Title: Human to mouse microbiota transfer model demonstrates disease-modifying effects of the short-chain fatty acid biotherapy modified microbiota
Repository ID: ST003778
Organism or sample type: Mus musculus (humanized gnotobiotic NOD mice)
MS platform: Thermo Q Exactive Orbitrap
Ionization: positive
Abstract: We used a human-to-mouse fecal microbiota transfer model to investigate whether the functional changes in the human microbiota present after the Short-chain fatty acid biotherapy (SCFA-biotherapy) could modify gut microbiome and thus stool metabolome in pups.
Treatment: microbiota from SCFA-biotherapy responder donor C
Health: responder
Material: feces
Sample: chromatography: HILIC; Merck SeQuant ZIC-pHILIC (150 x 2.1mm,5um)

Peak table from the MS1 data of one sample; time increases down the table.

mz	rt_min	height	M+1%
253.175	19.42	1.5e6	-
250.165	19.42	1.2e6	-
527.214	19.50	1.2e6	-
167.118	19.52	3.7e6	11
227.159	19.52	3.2e6	-
270.643	19.52	1.2e6	-
340.187	19.56	1.3e6	-
398.204	19.60	3.0e6	-
242.161	19.64	1.6e6	-
311.196	19.71	1.5e6	-
364.187	19.72	1.7e6	26
265.155	19.72	1.1e6	-
267.171	19.74	4.6e6	-
234.078	19.74	2.7e6	-
326.208	19.74	2.4e6	-
280.140	19.74	1.8e6	-
273.157	19.74	1.6e6	-
373.234	19.75	5.6e6	-
148.097	19.75	3.4e6	9
128.107	19.75	3.3e6	8
345.181	19.75	2.8e6	-
423.228	19.75	1.1e6	-
146.137	19.80	1.8e6	-
213.136	19.80	1.8e6	-
360.189	19.80	1.2e6	-
237.160	19.82	3.9e6	-
196.117	19.83	1.6e6	-
237.124	19.83	1.2e6	-
182.103	19.85	1.2e6	-
248.143	19.88	2.2e6	17
260.197	19.88	1.7e6	-
271.166	19.89	2.9e6	-
97.991	19.91	3.5e6	-
157.597	19.91	1.1e6	-
401.240	19.93	1.6e6	-
231.134	19.94	2.1e6	-
255.146	19.96	1.5e6	-
368.217	19.96	1.3e6	-
374.237	19.96	1.3e6	-
228.143	19.97	2.7e6	-
428.215	19.97	1.5e6	-
387.249	19.97	1.1e6	-
308.197	19.99	1.8e6	-
267.134	19.99	1.4e6	-
136.097	20.02	5.8e6	-
341.764	20.02	1.1e6	-
231.171	20.04	1.6e6	-
407.229	20.04	1.6e6	-
260.150	20.04	1.1e6	-
257.162	20.04	1.1e6	-
147.113	20.05	4.4e6	-
207.113	20.05	1.8e6	-
284.197	20.07	1.8e6	-
290.151	20.07	1.3e6	-
315.155	20.07	1.3e6	-
393.226	20.08	2.1e6	-
138.112	20.10	4.3e6	-
179.093	20.10	2.6e6	-
206.139	20.10	2.2e6	-
350.171	20.10	1.5e6	-
139.123	20.10	1.2e6	-
357.178	20.12	5.7e6	23
370.233	20.12	2.6e6	-
435.261	20.12	2.0e6	34
246.134	20.12	1.1e6	-
348.192	20.16	3.9e6	-
537.245	20.18	4.0e6	-
405.250	20.18	1.6e6	34
382.246	20.19	1.1e6	-
349.195	20.21	1.2e6	-
380.182	20.23	5.3e6	26
449.240	20.23	4.9e6	21
338.207	20.23	2.5e6	21
393.219	20.23	2.1e6	22
381.250	20.23	1.9e6	-
292.187	20.23	1.8e6	-
538.249	20.23	1.4e6	-
361.197	20.23	1.3e6	-
341.263	20.24	4.8e6	-
256.166	20.24	2.1e6	-
266.160	20.24	1.1e6	-
248.635	20.26	1.7e6	-
337.176	20.26	1.2e6	-
285.160	20.26	1.2e6	-
373.175	20.29	1.6e6	-
463.204	20.29	1.2e6	-
236.150	20.30	4.5e6	-
264.171	20.30	3.0e6	-
137.108	20.30	2.2e6	-
392.217	20.30	1.5e6	-
263.161	20.30	1.5e6	-
228.180	20.30	1.4e6	-
310.189	20.30	1.3e6	-
358.198	20.30	1.2e6	-
286.177	20.30	1.2e6	-
295.166	20.32	1.8e6	-
387.108	20.32	1.3e6	-
227.150	20.32	1.3e6	-
425.214	20.32	1.2e6	-
276.728	20.32	1.1e6	-
